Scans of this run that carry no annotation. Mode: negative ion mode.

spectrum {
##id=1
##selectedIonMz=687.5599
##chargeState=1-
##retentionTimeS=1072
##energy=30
             m/z    intensity (%)
         275.149                8
         433.263               21
         434.267                4
         629.485              100
         630.490               32
}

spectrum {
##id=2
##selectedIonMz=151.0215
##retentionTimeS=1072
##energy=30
             m/z    intensity (%)
          68.957                3
          92.927               13
          94.926                4
         104.019               15
         105.016              100
         118.897                4
         130.016                4
         130.993               14
}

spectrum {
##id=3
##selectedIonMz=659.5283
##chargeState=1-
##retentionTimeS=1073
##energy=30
             m/z    intensity (%)
          53.014               52
          85.121               52
          89.004              100
         143.824               56
         219.123               58
         222.229               54
         302.979               75
}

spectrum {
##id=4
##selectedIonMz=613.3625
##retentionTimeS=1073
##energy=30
             m/z    intensity (%)
         154.946              100
         155.946                5
         172.956                4
         509.283                2
         549.350                5
         567.355               12
         568.358                3
}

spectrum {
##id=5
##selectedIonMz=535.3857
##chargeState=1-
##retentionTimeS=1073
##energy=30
             m/z    intensity (%)
          72.019                4
          94.979               20
         115.939                2
         122.975                4
         277.888                2
         489.381              100
         490.381               20
}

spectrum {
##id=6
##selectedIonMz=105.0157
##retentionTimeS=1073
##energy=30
             m/z    intensity (%)
          62.045              100
          71.428               79
          72.878               99
         101.491               94
}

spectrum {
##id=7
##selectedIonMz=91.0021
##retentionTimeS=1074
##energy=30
             m/z    intensity (%)
          52.873               92
          58.247               88
          68.929              100
          70.450               81
          76.363               86
          80.472               92
          89.374              100
}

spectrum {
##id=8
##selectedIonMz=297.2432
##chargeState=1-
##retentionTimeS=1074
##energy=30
             m/z    intensity (%)
          71.049                4
         112.984                1
         225.222                2
         251.236                1
         253.254               47
         254.258                5
         276.989                1
         279.232               11
         280.235                1
         297.244              100
}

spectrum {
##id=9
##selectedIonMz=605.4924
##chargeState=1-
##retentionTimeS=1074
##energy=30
             m/z    intensity (%)
          58.026               78
         112.984               99
         188.221               86
         440.978              100
         545.344               95
}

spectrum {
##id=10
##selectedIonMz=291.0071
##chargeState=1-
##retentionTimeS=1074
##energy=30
             m/z    intensity (%)
         111.070                8
         130.016               20
         131.013               35
         144.032               14
         145.027               30
         166.992               23
         186.998              100
         204.989               21
         207.004               42
         230.989               16
         250.995               20
         270.980               28
}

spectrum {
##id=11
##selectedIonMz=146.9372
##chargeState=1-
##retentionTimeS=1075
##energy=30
             m/z    intensity (%)
          52.088               28
          56.523               27
          71.214               76
          73.626               29
          76.200               29
          87.924               52
          95.482               29
          99.577               28
         102.947              100
         110.181               28
}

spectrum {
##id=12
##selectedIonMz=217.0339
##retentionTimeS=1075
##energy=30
             m/z    intensity (%)
          71.062                2
          86.009                7
          87.005                4
          99.925                2
         111.007                2
         115.920                1
         116.928                1
         133.009                2
         143.035                2
         144.032                5
         152.996                3
         171.031                7
         172.026               21
         176.998                2
         197.001                3
         199.023                2
         200.020                2
         217.033              100
}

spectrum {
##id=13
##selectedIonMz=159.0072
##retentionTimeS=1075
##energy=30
             m/z    intensity (%)
          62.987                4
          68.994                3
          86.992                9
          91.019                3
          92.994                6
          97.065                6
          99.925                6
         102.987               22
         114.988               26
         115.988                3
         116.928               36
         130.016               18
         130.983              100
         131.984               10
         140.930                5
         141.927               12
         144.999                5
         159.007               20
}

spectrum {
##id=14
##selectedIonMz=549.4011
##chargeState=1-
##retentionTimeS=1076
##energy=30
             m/z    intensity (%)
          98.055                4
         108.995               15
         134.991                4
         225.961                4
         234.127                4
         265.026                4
         269.078                4
         367.808                4
         490.472                5
         503.394              100
         504.400               20
}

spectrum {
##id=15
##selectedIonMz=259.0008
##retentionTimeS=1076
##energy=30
             m/z    intensity (%)
          71.026               11
          92.087                5
         102.947               28
         128.024               12
         129.020               41
         130.016               39
         145.941                9
         146.938              100
         154.992               32
         174.998               60
         192.990               14
         195.005               13
         198.999                8
         216.039               16
         217.033                9
         238.993               11
         242.035                9
         259.000               10
}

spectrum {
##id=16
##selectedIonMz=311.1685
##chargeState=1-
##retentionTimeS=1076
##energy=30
             m/z    intensity (%)
         183.010                1
         311.170              100
}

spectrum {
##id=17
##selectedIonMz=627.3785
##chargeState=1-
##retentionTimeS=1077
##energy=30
             m/z    intensity (%)
         168.962              100
         169.962                5
         186.974                4
         523.291                2
         549.352                5
         563.366                3
         581.374                9
         582.377                3
}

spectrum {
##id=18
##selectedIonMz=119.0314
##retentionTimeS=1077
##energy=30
             m/z    intensity (%)
          58.032               96
         101.929              100
}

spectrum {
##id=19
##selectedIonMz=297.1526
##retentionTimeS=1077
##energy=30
             m/z    intensity (%)
          68.994                4
          71.049                9
         112.984                5
         225.222                4
         253.254              100
         254.259               10
         256.984                7
         276.989                6
         279.232               21
}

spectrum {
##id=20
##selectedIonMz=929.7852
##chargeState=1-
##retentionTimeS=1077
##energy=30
             m/z    intensity (%)
         489.380               18
         490.378                3
         883.776              100
         884.774               46
}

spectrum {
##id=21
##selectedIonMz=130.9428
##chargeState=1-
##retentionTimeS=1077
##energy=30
             m/z    intensity (%)
         115.920              100
         116.919               11
}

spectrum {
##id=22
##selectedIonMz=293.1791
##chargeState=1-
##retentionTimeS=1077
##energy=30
             m/z    intensity (%)
          69.010                1
          96.959               14
         131.013                1
         149.181                1
         232.983                2
         252.991                2
         272.997                1
         293.180              100
}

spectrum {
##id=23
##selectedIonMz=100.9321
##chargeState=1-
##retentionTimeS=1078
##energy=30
             m/z    intensity (%)
          52.859               40
          59.269               47
          71.146               46
          71.616              100
          71.808               47
          72.344               40
          73.466               45
}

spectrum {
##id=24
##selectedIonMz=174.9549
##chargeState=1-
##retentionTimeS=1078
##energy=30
             m/z    intensity (%)
          99.925                6
         111.006                3
         115.920                5
         116.928               13
         118.965                8
         130.016                2
         142.923                4
         146.960              100
         147.963                2
         154.991                6
         160.976               11
         174.956               15
}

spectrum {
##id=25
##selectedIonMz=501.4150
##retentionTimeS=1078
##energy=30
             m/z    intensity (%)
         100.877               71
         186.794               63
         317.004              100
         337.004               66
         391.929               62
         440.978               73
}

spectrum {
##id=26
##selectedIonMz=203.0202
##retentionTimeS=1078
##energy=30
             m/z    intensity (%)
         116.995                2
         129.020                6
         130.016               19
         142.923                3
         157.016               31
         158.011              100
         182.986                3
}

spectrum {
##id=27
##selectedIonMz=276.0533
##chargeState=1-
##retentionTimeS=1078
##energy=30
             m/z    intensity (%)
          69.914               17
         129.020                5
         130.016               73
         131.013              100
         144.032               35
         145.027               41
         192.988               30
         216.988                4
         231.052                5
         231.175                5
         232.045               26
         233.044               17
         234.185               49
         236.997                7
         244.026                5
         254.987                5
         258.042                9
         276.056                8
}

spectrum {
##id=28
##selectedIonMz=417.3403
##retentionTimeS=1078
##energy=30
             m/z    intensity (%)
          87.043               14
          94.979               23
         100.132               13
         149.026              100
         182.934               13
         187.976               14
         272.997               14
         290.988               17
         292.999               19
         345.250               28
         356.980               17
         376.989               29
}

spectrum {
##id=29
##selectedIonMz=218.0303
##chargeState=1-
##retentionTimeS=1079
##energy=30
             m/z    intensity (%)
          69.912                2
          86.009                2
          87.005                6
          99.925                1
         115.920                1
         129.019                1
         135.005                1
         144.032                5
         145.029                4
         155.012                1
         170.986                1
         172.026               12
         173.023               11
         178.991                1
         198.999                2
         200.020                1
         201.016                1
         218.032              100
}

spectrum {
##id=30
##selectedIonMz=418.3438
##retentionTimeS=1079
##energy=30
             m/z    intensity (%)
          67.019               18
          76.982               21
         149.026              100
         255.006               39
         266.985               28
         290.988               29
         294.978               37
         338.985               24
         345.244               35
         378.982               42
         384.071               21
         388.471               23
}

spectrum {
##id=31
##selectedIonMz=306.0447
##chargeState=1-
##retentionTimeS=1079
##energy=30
             m/z    intensity (%)
          72.066                9
          89.926                9
         130.016               17
         131.013               18
         152.996                9
         174.023              100
         175.020               99
         216.988               15
         234.185               42
         244.026               20
         244.984               23
         261.044               11
         262.039               13
         264.989               11
         266.984               45
         287.036               27
         288.034               91
         289.029               22
}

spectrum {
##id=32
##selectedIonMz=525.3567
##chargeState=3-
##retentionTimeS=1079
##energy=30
             m/z    intensity (%)
         110.340               42
         115.465               51
         160.528               48
         217.922               45
         289.412               53
         457.372              100
         464.990               95
         852.201               59
}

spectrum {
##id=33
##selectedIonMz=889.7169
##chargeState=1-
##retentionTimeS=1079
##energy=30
             m/z    intensity (%)
         431.303              100
         432.306               17
}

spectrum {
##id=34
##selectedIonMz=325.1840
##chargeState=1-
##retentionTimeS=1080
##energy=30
             m/z    intensity (%)
         183.012                1
         264.989                1
         304.982                1
         325.184              100
}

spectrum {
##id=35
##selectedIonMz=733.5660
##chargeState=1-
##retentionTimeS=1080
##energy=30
             m/z    intensity (%)
          70.095                5
         275.149              100
         276.151               12
         433.264               19
         434.266                3
         471.368               20
         472.371                4
         629.485               78
         630.489               22
         687.566                3
}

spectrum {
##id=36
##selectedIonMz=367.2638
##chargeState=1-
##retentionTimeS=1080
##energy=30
             m/z    intensity (%)
          72.045                1
         149.097                8
         205.158               11
         263.012                1
         306.980                1
         326.988                2
         367.267              100
}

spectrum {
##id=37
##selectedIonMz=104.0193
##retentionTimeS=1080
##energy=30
             m/z    intensity (%)
          62.307              100
          72.881               88
          89.706               94
}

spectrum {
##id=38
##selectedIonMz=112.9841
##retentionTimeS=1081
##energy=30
             m/z    intensity (%)
          55.063                3
          68.994              100
          69.997                4
          70.906                9
}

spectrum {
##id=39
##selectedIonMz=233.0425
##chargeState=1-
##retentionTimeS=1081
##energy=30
             m/z    intensity (%)
          70.918                5
          87.005                9
          89.004                4
         101.021                3
         102.004               21
         103.000               23
         116.994                4
         131.013                3
         164.996                3
         169.006                2
         187.041                3
         188.037                5
         192.990                5
         204.989                3
         212.997                7
         233.044              100
}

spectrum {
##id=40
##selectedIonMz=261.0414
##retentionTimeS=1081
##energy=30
             m/z    intensity (%)
          90.933                7
         129.020               23
         130.016              100
         131.013               53
         146.923                5
         217.034               16
         218.032               23
         219.027                2
         220.984                3
         240.989                4
         243.031                9
         244.026                9
         261.040               12
}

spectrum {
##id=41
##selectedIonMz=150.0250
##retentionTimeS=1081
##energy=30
             m/z    intensity (%)
          72.880                4
          92.928               14
         104.020               52
         105.016              100
         122.950                9
         130.016               10
         130.993               11
}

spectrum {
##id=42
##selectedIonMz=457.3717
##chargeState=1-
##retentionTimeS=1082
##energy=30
             m/z    intensity (%)
          83.048                1
         131.016                1
         295.248                8
         313.258               18
         314.261                2
         331.270               21
         332.273                2
         367.307                9
         368.304                1
         385.317               58
         386.316                9
         457.372              100
}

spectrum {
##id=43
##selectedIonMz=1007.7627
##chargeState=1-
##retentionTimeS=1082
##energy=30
             m/z    intensity (%)
         549.352              100
         550.355               20
         961.739                3
}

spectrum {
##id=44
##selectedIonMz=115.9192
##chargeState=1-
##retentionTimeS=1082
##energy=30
             m/z    intensity (%)
          97.929                2
          99.925               47
         115.920              100
}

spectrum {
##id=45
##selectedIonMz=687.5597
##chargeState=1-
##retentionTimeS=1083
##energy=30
             m/z    intensity (%)
         275.149                8
         433.263               22
         434.266                4
         629.485              100
         630.490               32
}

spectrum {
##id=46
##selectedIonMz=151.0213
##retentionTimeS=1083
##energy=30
             m/z    intensity (%)
          52.921                3
          71.905                4
          82.992                3
          87.075                3
          92.928                8
         104.020               15
         105.016              100
         118.897                4
         122.950                7
         131.013               16
}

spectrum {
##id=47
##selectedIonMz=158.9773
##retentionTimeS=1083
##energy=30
             m/z    intensity (%)
          68.994                3
          72.884                2
          86.992                9
          92.994                3
          97.065                3
          99.925                5
         102.987               18
         114.988               30
         115.988                4
         116.928               37
         124.985                3
         130.016               25
         130.983              100
         131.984                9
         139.000                3
         140.930                5
         141.927               15
         144.997                6
}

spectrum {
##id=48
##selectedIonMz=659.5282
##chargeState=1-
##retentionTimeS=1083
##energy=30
             m/z    intensity (%)
          55.060               59
          89.004              100
         111.091               59
         116.151               52
         208.222               67
         234.853               95
         245.118               76
         302.246               64
         492.487               58
}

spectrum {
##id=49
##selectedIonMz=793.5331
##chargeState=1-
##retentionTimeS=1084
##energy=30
             m/z    intensity (%)
          58.333                3
          65.249                3
          69.523               17
          82.338                3
          85.307                3
          97.716                6
         226.782                3
         251.520                5
         747.537              100
         748.526               34
}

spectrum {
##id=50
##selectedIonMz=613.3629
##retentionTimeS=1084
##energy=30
             m/z    intensity (%)
         154.946              100
         155.946                4
         172.956                5
         509.283                2
         549.354                4
         567.357               12
         568.358                3
}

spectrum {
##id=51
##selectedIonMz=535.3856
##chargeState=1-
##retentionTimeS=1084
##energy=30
             m/z    intensity (%)
          94.979               20
         122.974                5
         338.388                2
         414.984                2
         489.381              100
         490.379               22
}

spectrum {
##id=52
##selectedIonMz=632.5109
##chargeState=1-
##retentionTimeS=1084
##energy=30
             m/z    intensity (%)
          61.987              100
          72.020                5
         127.830                3
         166.160                3
         308.116                4
         521.659                4
         586.423                3
         587.408                4
         605.421                4
}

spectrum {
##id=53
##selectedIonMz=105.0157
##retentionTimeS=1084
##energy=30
             m/z    intensity (%)
          52.632               33
          63.503               27
          70.065              100
          70.600               28
}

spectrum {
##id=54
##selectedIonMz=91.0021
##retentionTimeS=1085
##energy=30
             m/z    intensity (%)
          53.113               49
          62.392               52
          64.840               54
          69.069               52
          71.600              100
}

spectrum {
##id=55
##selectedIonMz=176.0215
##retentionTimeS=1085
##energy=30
             m/z    intensity (%)
          92.994               20
         111.004                2
         113.001               19
         115.920                3
         116.928                8
         118.965               12
         130.016                9
         131.013                4
         142.923                2
         146.960              100
         147.963                7
         154.992                4
         160.976                9
         176.021                8
}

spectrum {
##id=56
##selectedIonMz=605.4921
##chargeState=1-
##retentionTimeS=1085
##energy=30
             m/z    intensity (%)
          98.863              100
         112.985               82
         130.828               92
         223.948               92
         238.748               95
}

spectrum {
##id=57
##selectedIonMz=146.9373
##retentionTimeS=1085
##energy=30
             m/z    intensity (%)
          87.923               55
          97.391               44
          99.819               64
         102.947              100
}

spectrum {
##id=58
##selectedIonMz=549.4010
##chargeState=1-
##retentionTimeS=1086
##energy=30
             m/z    intensity (%)
          51.968                3
          52.924                4
          59.952                4
         108.994               12
         200.138                4
         489.381                4
         503.394              100
         504.399               23
}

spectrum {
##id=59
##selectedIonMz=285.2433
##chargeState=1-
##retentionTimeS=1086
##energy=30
             m/z    intensity (%)
          59.012                1
          69.975                8
          84.089                1
         137.001                1
         157.006                2
         178.991                2
         181.007                3
         216.991                3
         239.238               30
         240.242                3
         244.983               10
         264.988                9
         281.213                1
         285.245              100
}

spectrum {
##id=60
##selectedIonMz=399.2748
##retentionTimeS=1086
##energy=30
             m/z    intensity (%)
          57.033                4
          85.028                5
          87.007              100
          99.044               46
         143.034                4
         251.014                2
         255.234               42
         256.239                4
         318.983                2
         331.270                9
         338.985                3
         378.982                2
}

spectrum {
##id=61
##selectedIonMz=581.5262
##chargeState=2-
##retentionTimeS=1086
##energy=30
             m/z    intensity (%)
         154.946                3
         168.962              100
         169.962                5
         186.972                3
         523.291                2
         535.524                5
         549.352                5
         563.366                3
}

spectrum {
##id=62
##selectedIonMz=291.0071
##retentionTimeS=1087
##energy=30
             m/z    intensity (%)
          92.888                8
         130.016                9
         131.013               24
         137.950                7
         145.027               31
         166.992               14
         186.997              100
         202.993                8
         204.989               23
         207.005               46
         227.012               10
         230.989                9
         231.132                8
         231.884                7
         242.988                7
         247.063                8
         270.208                9
         270.980               26
}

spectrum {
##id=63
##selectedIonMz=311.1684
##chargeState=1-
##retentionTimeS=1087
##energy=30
             m/z    intensity (%)
          71.026                1
         174.956                1
         183.012                1
         311.170              100
}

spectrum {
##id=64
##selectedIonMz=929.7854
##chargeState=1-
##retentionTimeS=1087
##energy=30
             m/z    intensity (%)
         489.380               18
         490.378                4
         883.776              100
         884.773               43
}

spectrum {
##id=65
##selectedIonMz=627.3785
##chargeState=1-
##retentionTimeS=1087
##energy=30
             m/z    intensity (%)
         168.962              100
         169.962                6
         186.973                3
         523.291                3
         549.352                6
         563.366                3
         581.379                9
}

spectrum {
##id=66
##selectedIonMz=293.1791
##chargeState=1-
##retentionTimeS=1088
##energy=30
             m/z    intensity (%)
          96.959               13
         293.180              100
}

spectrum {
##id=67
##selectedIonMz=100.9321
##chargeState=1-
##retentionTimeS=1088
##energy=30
             m/z    intensity (%)
          50.534                9
          55.329                9
          61.181                8
          66.231                7
          71.678               22
          97.574                9
         100.933              100
}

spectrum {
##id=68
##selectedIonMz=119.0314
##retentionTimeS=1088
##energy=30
             m/z    intensity (%)
         117.927               20
         118.925              100
}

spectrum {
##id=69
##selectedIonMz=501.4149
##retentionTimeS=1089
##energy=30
             m/z    intensity (%)
         168.848               46
         181.203               48
         252.968               43
         283.186               43
         290.988               51
         317.004              100
         324.041               53
         415.426               51
         420.991               78
}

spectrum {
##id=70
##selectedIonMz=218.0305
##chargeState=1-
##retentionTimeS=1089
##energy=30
             m/z    intensity (%)
          86.009                3
          87.005                6
          88.007                1
          99.925                1
         115.920                1
         116.928                1
         135.005                1
         144.032                3
         145.029                4
         152.995                1
         171.031                1
         172.026               12
         173.023               13
         178.991                1
         198.999                2
         200.020                3
         201.016                1
         218.032              100
}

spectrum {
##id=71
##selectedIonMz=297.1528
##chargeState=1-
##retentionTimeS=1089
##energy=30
             m/z    intensity (%)
          59.012                1
          68.994                2
          69.913                6
         112.984                4
         193.029                1
         228.991                1
         253.254                3
         256.984                3
         276.989                4
         297.152              100
}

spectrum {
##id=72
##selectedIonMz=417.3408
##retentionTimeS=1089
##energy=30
             m/z    intensity (%)
          59.012               14
          81.049               12
          94.979               20
         149.026              100
         164.807               11
         228.991               17
         248.997               22
         272.997               13
         290.988               15
         293.004               14
         345.244               37
         356.980               32
         376.982               17
         396.989               16
}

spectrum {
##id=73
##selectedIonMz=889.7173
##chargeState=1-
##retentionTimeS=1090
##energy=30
             m/z    intensity (%)
         431.303              100
         432.307               16
         843.723                2
}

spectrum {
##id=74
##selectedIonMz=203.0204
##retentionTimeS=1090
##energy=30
             m/z    intensity (%)
         129.020                6
         130.016               17
         142.923                3
         157.014               27
         158.011              100
         182.986                3
}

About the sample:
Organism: Homo sapiens
Acquired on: Agilent 6545 QTOF
Study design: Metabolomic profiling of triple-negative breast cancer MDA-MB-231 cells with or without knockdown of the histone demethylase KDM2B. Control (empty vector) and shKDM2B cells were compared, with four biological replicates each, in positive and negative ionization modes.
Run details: material: breast cancer cells; genotype: control (empty vector); strain: MDA-MB-231; extract: 80% methanol; chromatography: Reversed phase; Agilent InfityLab Poroshell 120 SB-C18 (100 x 2.1mm, 2.7um)
Title: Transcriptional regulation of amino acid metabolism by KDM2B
